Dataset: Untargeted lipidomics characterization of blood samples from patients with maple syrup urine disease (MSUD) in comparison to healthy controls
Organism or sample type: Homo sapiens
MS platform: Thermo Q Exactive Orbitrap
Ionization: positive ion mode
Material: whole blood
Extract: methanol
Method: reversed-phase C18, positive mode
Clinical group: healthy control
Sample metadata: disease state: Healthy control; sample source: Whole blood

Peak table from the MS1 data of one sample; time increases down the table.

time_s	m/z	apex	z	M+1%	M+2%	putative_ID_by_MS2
153	701.5581	4.5e7	1	44	-	SM 34:2;O2, C39H77N2O6P [M+H]+
153	801.5509	5.8e6	1	54	-
153	825.6464	2.1e6	1	51	-
153	714.5052	7.1e5	1	43	-
153	799.6307	6.6e5	1	45	-
153	854.5741	5.9e5	-	-	-
154	836.5420	6.1e6	1	54	-
154	829.6769	5.2e6	1	51	15
154	804.6080	3.2e6	1	47	12
154	690.5064	2.6e6	1	42	-
154	762.5268	1.7e6	1	48	-	PS 34:1, C40H76NO10P [M+H]+
154	575.5027	5.1e5	1	42	-
156	689.5581	5.1e7	1	43	-
156	904.5892	3.3e6	-	-	-
156	429.3721	2.8e6	1	34	-	C29H49O2+
156	366.3726	2.3e6	1	25	-
156	721.5839	2.1e6	1	39	-
156	627.5338	1.5e6	-	-	-
156	880.5891	9.2e5	1	51	-	PI 36:2, C45H83O13P [M+NH4]+
156	716.5214	7.9e5	1	44	-
156	754.5367	7.3e5	1	46	-
156	906.5993	5.6e5	1	39	-
156	603.5334	5.0e5	1	44	-
157	812.5423	3.4e7	1	49	14
157	827.6619	7.0e6	1	53	-
157	788.5425	4.4e6	1	48	-	PS 36:2, C42H78NO10P [M+H]+
157	447.3463	3.1e6	1	30	5
157	730.5369	2.6e6	-	-	-	C40H77NO8P+
157	719.5686	2.6e6	1	46	-	C39H79N2O7P [M+H]+
157	727.5734	1.3e6	1	52	-	SM 36:3;O2, C41H79N2O6P [M+H]+
158	838.5564	3.0e6	1	51	-
158	715.5734	1.6e6	-	-	-	SM 35:2;O2, C40H79N2O6P [M+H]+
158	666.5058	6.4e5	-	-	-
158	505.3994	4.7e5	1	31	-
160	756.5523	4.5e6	1	47	-
160	692.5214	3.6e6	1	43	10
160	780.5522	3.4e6	1	48	-	PC 36:5, C44H78NO8P [M+H]+
160	577.5178	1.1e6	1	40	-
160	385.3458	5.7e5	1	27	-
161	703.5732	3.1e8	1	44	11
161	725.5549	2.9e6	-	-	-
161	1485.1329	8.5e5	-	-	-
161	1487.1424	4.2e5	-	-	-
161	169.1698	3.9e5	-	-	-
162	462.1456	8.1e6	-	-	-
162	840.5724	4.7e6	1	56	17
162	706.5369	4.6e6	1	40	-	PC 30:0, C38H76NO8P [M+H]+
162	744.5522	3.2e6	1	46	-	C41H79NO8P+
162	776.5790	8.1e5	-	-	-
163	729.5890	5.3e7	1	45	11	SM 36:2;O2, C41H81N2O6P [M+H]+
163	806.5678	5.2e7	1	51	-	PC 38:6, C46H80NO8P [M+H]+
163	732.5522	3.0e7	-	-	-
163	790.5577	1.5e7	1	47	14
163	864.6224	3.1e6	-	-	-
163	770.5660	2.1e6	1	40	-
163	616.1752	1.0e6	1	40	-
163	866.6294	6.6e5	-	-	-
163	855.6926	4.7e5	1	46	-
163	714.5058	4.5e5	-	-	-
163	676.2328	4.2e5	1	46	-
163	857.7051	3.6e5	-	-	-
165	782.5676	1.7e8	1	48	-
165	717.5890	1.5e7	1	47	-	C40H81N2O6P [M+H]+
165	816.6203	6.6e6	1	54	-
165	369.3509	4.7e6	1	28	5
165	840.6197	2.3e6	1	47	-
165	832.5830	1.3e6	1	57	-
165	755.6047	6.6e5	-	-	-
165	708.5982	6.4e5	-	-	-
165	1461.1320	3.9e5	1	96	-
166	758.5679	4.9e8	1	46	12	C42H81NO8P+
166	780.5501	3.3e6	1	50	-
166	764.5204	1.6e6	1	40	-	C43H75NO8P+
166	796.5225	1.2e6	-	-	-
166	700.5706	1.2e6	-	-	-	HexCer 34:1;O2, C40H77NO8 [M+H]+
166	690.5057	9.2e5	1	42	-
166	804.5486	6.7e5	1	46	-
166	690.5415	3.7e5	-	-	-
167	784.5820	8.8e7	1	49	-
167	740.5213	1.7e7	1	46	-	C41H75NO8P+
167	808.5818	1.5e7	1	49	-
167	746.5678	6.1e6	1	44	-
167	720.5523	4.0e6	1	47	11	PC 31:0, C39H78NO8P [M+H]+
167	677.5491	1.1e6	-	-	-
167	743.6051	9.4e5	-	-	-	SM 37:2;O2, C42H83N2O6P [M+H]+
167	694.5381	8.1e5	-	-	-
168	716.5214	1.8e7	1	44	11	C37H76NNaO8P+
168	766.5365	6.8e6	1	50	-
168	796.5829	2.9e6	1	44	-
168	842.6340	9.5e5	-	-	-
168	605.5484	7.2e5	1	38	-	C39H74O5 [M+H-H2O]+
168	738.5045	3.9e5	-	-	-
170	734.5681	1.2e8	1	45	11
170	731.6051	1.0e8	1	47	11
170	742.5361	1.4e7	1	45	-
170	742.5728	1.4e7	1	47	-
170	772.5833	1.4e7	1	48	-	C43H83NO8P+
170	766.5726	1.2e7	1	50	-
170	792.5883	2.7e6	1	53	-	PC O-38:6, C46H82NO7P [M+H]+
170	748.5264	2.5e6	1	46	-
170	1465.1637	1.9e6	-	-	-
170	756.5502	1.6e6	1	44	-
170	704.5234	8.3e5	-	-	-
170	695.5619	6.0e5	-	-	-
171	760.5836	3.8e8	1	47	13
171	768.5882	1.5e7	1	48	-
171	798.5391	1.3e6	1	54	-
172	536.1646	1.4e7	1	49	33
172	724.5265	1.3e7	1	47	19
172	757.6210	1.0e7	1	50	-	SM 38:2;O2, C43H85N2O6P [M+H]+
172	794.6038	6.6e6	1	52	-
172	834.5990	5.4e6	1	53	-
172	700.5261	3.6e6	1	43	-
172	783.6363	3.5e6	1	46	-	SM 40:3;O2, C45H87N2O6P [M+H]+
172	692.5214	3.4e6	-	-	-	C37H75NO8P+
172	1478.1130	1.7e6	-	-	-
172	818.6374	1.3e6	1	48	-
172	798.5967	1.0e6	1	43	-	C45H85NO8P+
172	1480.1204	7.1e5	1	31	-
172	780.5874	7.0e5	-	-	-
173	786.5992	3.0e8	1	50	-	C44H85NO8P+
173	810.5990	6.2e7	1	51	-
173	718.5374	6.1e7	1	44	11
173	750.5419	6.2e6	1	48	-
173	748.5839	5.0e6	1	53	-
173	745.6210	3.6e6	-	-	-
173	577.5186	7.8e5	-	-	-	C37H69O4+
173	792.5520	6.2e5	1	53	-
173	756.5885	5.6e5	-	-	-
175	744.5527	2.9e7	1	46	13
175	768.5527	1.7e7	1	47	12
175	774.5994	1.5e7	1	45	14
175	720.5885	1.4e7	1	42	-	PC O-32:0, C40H82NO7P [M+H]+
175	809.6512	4.1e6	-	-	-
175	836.6137	3.1e6	1	53	-
175	520.5083	2.4e6	-	-	-	Cer 34:1;O2, C34H67NO3 [M+H-H2O]+
175	844.6527	1.7e6	1	45	-
175	738.5423	1.3e6	-	-	-	C42H77NO7P+
175	829.6782	1.0e6	-	-	-
175	824.5563	9.4e5	-	-	-
175	782.6035	7.6e5	-	-	-
175	754.5938	6.5e5	-	-	-
176	812.6123	2.6e7	1	49	-	PC 38:3, C46H86NO8P [M+H]+
176	746.6040	2.1e7	1	45	-
176	744.5885	1.3e7	1	45	-
176	771.6369	1.7e6	-	-	-	SM 39:2;O2, C44H87N2O6P [M+H]+
176	794.5674	1.2e6	1	48	-
176	820.6196	1.0e6	1	48	-
176	827.6626	6.4e5	1	58	-
176	429.3723	6.4e5	-	-	-	C29H49O2+
177	762.5995	7.6e7	1	48	12
177	759.6366	4.8e7	1	47	13	SM 38:1;O2, C43H87N2O6P [M+H]+
177	702.5422	1.6e7	1	44	-
177	796.6196	1.1e7	1	47	12
177	1311.8501	5.4e6	1	73	35
177	1337.8660	4.9e6	1	78	-
177	776.5579	4.4e6	1	54	-	C45H79NO7P+
177	770.6020	3.5e6	1	55	-
177	1328.8764	2.7e6	-	-	-
177	1354.8923	2.4e6	-	-	-
177	732.5537	2.0e6	1	36	-	C40H79NO8P+
177	800.6144	1.6e6	1	50	-
177	820.6529	1.1e6	-	-	-
178	788.6151	1.7e8	1	49	13	PC 36:1, C44H86NO8P [M+H]+
178	785.6522	5.5e7	1	49	-	SM 40:2;O2, C45H89N2O6P [M+H]+
178	752.5579	3.1e7	1	49	16
178	610.1834	2.3e6	1	61	-
178	773.6228	2.1e6	-	-	-
178	846.6682	2.1e6	-	-	-
178	838.6299	1.9e6	1	54	-
178	822.6341	1.2e6	1	44	-
178	758.6046	8.2e5	-	-	-
178	826.5693	7.4e5	-	-	-	C47H82NNaO7P+
178	734.6046	5.8e5	1	53	-	PC O-33:0, C41H84NO7P [M+H]+
180	811.6674	7.7e7	1	53	-	SM 42:3;O2, C47H91N2O6P [M+H]+
180	537.5348	1.4e7	-	-	-
180	728.5578	5.2e6	1	44	-
180	814.6263	4.6e6	1	52	14
180	778.5732	4.1e6	1	50	-
180	796.5838	1.7e6	1	59	-	C45H83NO8P+
180	677.5498	1.2e6	1	48	-
180	383.3302	9.4e5	1	38	-
180	833.6489	6.0e5	-	-	-
180	807.6337	4.0e5	-	-	-
181	746.5688	2.2e7	1	45	12
181	773.6526	1.6e7	-	-	-
181	831.6936	3.0e6	1	49	-	C47H96N2O7P+
181	532.4390	1.8e6	1	33	-
181	1134.7862	1.7e6	1	76	-
181	714.6024	1.4e6	1	56	-
181	772.5844	1.2e6	1	39	-
181	1108.7703	8.1e5	1	71	-
181	515.4125	7.6e5	-	-	-
181	766.5749	5.7e5	-	-	-
181	777.6175	5.3e5	-	-	-
181	838.6856	5.1e5	-	-	-
181	550.2167	4.6e5	1	50	-
182	799.6677	2.9e7	1	52	-
182	748.6203	1.5e7	1	47	13	PC O-34:0, C42H86NO7P [M+H]+
182	663.4528	6.1e6	1	48	10	Tris(2,4-di-tert-butylphenyl)phosphate, C42H63O4P [M+H]+
182	772.6195	5.5e6	-	-	-	PC O-36:2, C44H86NO7P [M+H]+
182	680.4791	3.9e6	1	47	-
182	721.5058	3.3e6	1	50	-
182	764.5734	2.1e6	-	-	-
182	829.6780	1.4e6	1	60	-
182	825.6830	1.3e6	-	-	-
182	367.3354	1.3e6	1	29	-
182	802.6311	1.1e6	-	-	-	PC 37:1, C45H88NO8P [M+H]+
182	712.5856	5.6e5	1	53	-
182	1361.8593	5.1e5	-	-	-
182	679.5650	5.1e5	-	-	-
182	550.6273	4.0e5	1	29	-
182	806.6791	3.8e5	-	-	-
182	803.6642	3.7e5	-	-	-
183	1339.8804	1.1e7	1	75	33
183	780.5886	9.8e6	1	50	20
183	774.6331	6.0e6	1	50	-	PC O-36:1, C44H88NO7P [M+H]+
183	1356.9072	5.0e6	1	81	33
183	558.4873	1.6e6	1	37	-
183	824.6498	1.2e6	1	43	-
183	610.5394	9.2e5	1	34	-
183	264.2681	6.2e5	-	-	-
183	738.5999	5.7e5	1	56	20
183	1365.8969	4.5e5	-	-	-
185	813.6823	3.0e8	1	54	-	SM 42:2;O2, C47H93N2O6P [M+H]+
185	787.6672	1.6e8	1	51	14
185	730.5729	1.1e7	1	50	14
185	184.0731	4.3e6	1	6	-	C5H15NO4P+
185	835.6642	2.8e6	1	51	-
185	871.7361	1.3e6	1	58	-
185	809.6490	1.1e6	-	-	-
185	636.5548	1.1e6	-	-	-	DG 36:3, C39H70O5 [M+NH4]+
185	817.6482	1.0e6	-	-	-
185	851.6361	8.6e5	1	61	-	C47H93KN2O6P+
185	850.6671	7.5e5	1	49	-
185	684.2010	7.5e5	-	-	-
185	185.0571	6.2e5	-	-	-
185	159.0415	5.0e5	-	-	-
185	203.4182	4.8e5	2	15	-
186	565.5656	1.9e7	1	40	-
186	839.6979	7.4e6	1	55	-	SM 44:3;O2, C49H95N2O6P [M+H]+
186	1136.8006	4.2e6	1	68	25
186	791.6845	7.5e5	-	-	-
186	1153.8273	6.9e5	1	66	-
186	876.6811	6.6e5	1	49	-	PC O-44:6, C52H94NO7P [M+H]+
186	756.5850	5.1e5	1	54	-
186	842.6602	4.0e5	-	-	-	PC 40:2, C48H92NO8P [M+H]+
187	801.6830	8.1e7	1	52	14
187	827.6982	9.0e6	1	51	-
187	624.2350	2.9e6	1	59	43
187	833.7075	2.2e6	1	49	-
187	831.6930	2.2e6	1	55	-
188	776.6510	1.2e6	1	51	14
188	1368.9152	1.1e6	-	-	-
188	974.7468	1.0e6	-	-	-
188	1384.9381	6.5e5	-	-	-
190	646.6119	4.8e6	1	50	-	Cer 42:3;O2, C42H79NO3 [M+H]+
190	620.5966	1.7e6	-	-	-	Cer 40:2;O2, C40H77NO3 [M+H]+
190	628.6012	1.1e6	-	-	-	Cer 42:3;O2, C42H79NO3 [M+H-H2O]+
190	758.6040	6.3e5	-	-	-
190	852.6822	5.5e5	1	37	-	PC O-42:4, C50H94NO7P [M+H]+
190	758.2214	4.0e5	-	-	-
191	815.6982	4.2e8	1	53	15
191	841.7136	1.6e7	1	56	-	SM 44:2;O2, C49H97N2O6P [M+H]+
191	837.6797	4.2e6	1	55	-
191	873.7513	2.2e6	-	-	-
191	853.6529	1.4e6	-	-	-
191	878.6977	1.4e6	1	54	-
191	844.6765	7.2e5	-	-	-	PC 40:1, C48H94NO8P [M+H]+
191	854.6969	4.3e5	1	48	-
191	1164.8310	3.9e5	-	-	-
192	698.6070	3.5e7	1	49	13
192	698.2538	5.1e6	1	69	45
192	663.5699	3.0e6	1	47	16
192	295.2262	1.1e6	1	21	-	C18H31O3+
192	277.2157	7.1e5	-	-	-	C18H29O2+
192	681.5795	6.0e5	1	58	-
193	829.7143	2.0e7	1	53	15
193	369.3511	1.7e7	1	31	4	C27H45+
193	622.6128	1.2e7	1	45	-
193	696.5918	5.9e6	1	47	-
193	739.6335	5.4e6	1	53	14
193	768.6858	2.6e6	1	59	17
193	904.7582	2.3e6	1	59	-
193	293.2106	1.8e6	-	-	-
193	679.5651	1.4e6	1	46	-
193	722.6068	1.4e6	1	57	30
193	719.5364	1.2e6	1	53	-
193	737.6182	1.1e6	1	52	-
193	782.7015	1.1e6	1	52	-
193	311.2212	9.1e5	-	-	-
193	878.7423	8.2e5	1	63	-
193	264.2683	7.7e5	-	-	-
193	930.7734	7.4e5	1	53	-
193	645.5599	6.3e5	1	38	-
193	754.6708	5.7e5	-	-	-
193	851.6951	3.8e5	-	-	-
195	648.6284	2.9e7	1	47	-
195	630.6178	7.7e6	-	-	-	Cer 42:2;O2, C42H81NO3 [M+H-H2O]+
195	902.7426	5.4e5	1	55	-
196	843.7304	3.0e7	1	55	17
196	772.2731	6.0e6	1	77	59
196	636.6287	4.0e6	-	-	-	Cer 41:1;O2, C41H81NO3 [M+H]+
196	668.6544	1.3e6	-	-	-
196	872.7078	1.3e6	1	57	17
196	666.6389	1.1e6	1	43	-	C42H84NO4+
196	880.7579	8.3e5	1	59	20
196	625.6300	7.0e5	-	-	-
197	906.7738	4.9e6	1	60	20
197	932.7894	1.5e6	1	57	-
197	766.6696	6.7e5	-	-	-
197	947.8019	5.6e5	-	-	-
199	650.6440	3.3e7	1	47	11	Cer 42:1;O2, C42H83NO3 [M+H]+
199	632.6336	9.4e6	1	44	12	Cer 42:1;O2, C42H83NO3 [M+H-H2O]+
199	676.6597	2.0e6	-	-	-
199	672.6257	1.4e6	-	-	-
199	708.6967	1.1e6	-	-	-
199	737.7482	1.0e6	1	51	-
199	984.7976	8.3e5	-	-	-
200	647.4583	3.8e7	1	46	11
200	369.3514	2.8e7	1	29	4	C27H45+
200	367.3358	1.7e7	1	29	-
200	647.5752	6.3e6	1	49	14
200	682.6130	3.9e6	1	52	18
200	846.2914	2.1e6	1	83	72
200	279.2316	1.5e6	1	15	-
200	664.6013	1.3e6	-	-	-
200	723.6390	9.6e5	-	-	-	C47H83N2O3+
200	858.7266	7.3e5	1	51	80
200	706.6125	5.3e5	1	48	-
200	703.5409	4.8e5	1	38	-
200	832.7140	3.7e5	-	-	-
201	663.5704	2.1e7	1	48	13
201	295.2265	8.1e6	1	19	-
201	750.6749	6.3e6	1	55	16
201	277.2159	5.7e6	1	19	-
201	721.6231	3.3e6	1	51	-
201	153.1387	1.6e6	1	10	-	C9H17N2+
201	664.6588	1.4e6	-	-	-
201	687.5687	1.2e6	1	48	-
201	680.5971	1.1e6	1	49	-
201	337.2733	1.0e6	-	-	-
201	864.7633	8.9e5	1	60	-
201	886.7489	7.7e5	1	64	-
201	900.7388	6.6e5	-	-	-	PC 44:1, C52H102NO8P [M+H]+
201	685.5523	6.1e5	1	60	-
201	701.5258	4.4e5	-	-	-
202	383.3306	1.1e7	1	30	4
202	890.7792	4.3e6	1	59	-
202	678.6756	2.7e6	1	50	-	Cer 44:1;O2, C44H87NO3 [M+H]+
202	916.7952	1.2e6	1	62	-
202	855.7421	1.0e6	-	-	-
202	766.7023	7.1e5	1	39	-
202	862.7485	7.1e5	1	58	-
202	660.6649	7.0e5	-	-	-
204	888.7644	2.3e6	1	64	-
204	914.7800	6.3e5	1	69	-
204	871.7357	5.0e5	-	-	-
204	724.6395	3.7e5	-	-	-
205	918.8096	8.4e5	1	57	21
206	790.6916	1.8e6	-	-	-	TG 46:3, C49H88O6 [M+NH4]+
206	429.3729	5.4e5	-	-	-	C29H49O2+
208	817.7095	8.6e5	-	-	-
209	792.7074	8.7e6	1	56	-
209	741.6795	1.3e6	-	-	-
209	842.7226	9.0e5	-	-	-	TG 50:5, C53H92O6 [M+NH4]+
210	844.7382	7.4e6	1	60	-
210	819.7261	3.7e6	-	-	-
210	894.7539	1.3e6	-	-	-
210	806.7226	1.1e6	1	54	-	TG 47:2, C50H92O6 [M+NH4]+
210	780.7068	8.7e5	1	58	-
210	754.6912	6.1e5	-	-	-
211	820.7377	2.7e7	1	57	-
211	794.7222	1.9e7	1	54	-
211	896.7688	8.5e6	1	63	-
211	768.7059	6.1e6	1	50	14
211	920.7691	1.8e6	-	-	-
211	858.7535	1.8e6	1	63	-
211	832.7382	1.1e6	1	56	-	TG 49:3, C52H94O6 [M+NH4]+
211	946.7840	8.3e5	-	-	-
213	872.7690	7.0e7	1	60	-
213	846.7533	3.3e7	1	60	-	TG 50:3, C53H96O6 [M+NH4]+
213	922.7839	5.5e6	1	65	-
213	809.7405	1.5e6	-	-	-
213	782.7218	1.5e6	1	51	-	TG 45:0, C48H92O6 [M+NH4]+
213	478.3890	1.2e6	1	30	5	C29H52NO4+
213	942.8462	9.5e5	1	66	-
213	492.4046	8.1e5	-	-	-	C30H54NO4+
213	956.8618	7.6e5	-	-	-
213	703.5741	3.7e5	1	48	13
214	849.7724	3.9e7	-	-	-
214	823.7567	2.0e7	1	30	8
214	898.7839	2.0e7	1	62	-	TG 54:5, C57H100O6 [M+NH4]+
214	924.7987	6.5e6	1	64	-	TG 56:6, C59H102O6 [M+NH4]+
214	797.7400	3.2e6	1	28	-
214	861.7715	2.9e6	-	-	-
214	886.7839	2.0e6	1	65	-
214	918.8466	1.4e6	1	60	-
214	895.7135	1.0e6	-	-	-
214	948.7989	8.5e5	-	-	-
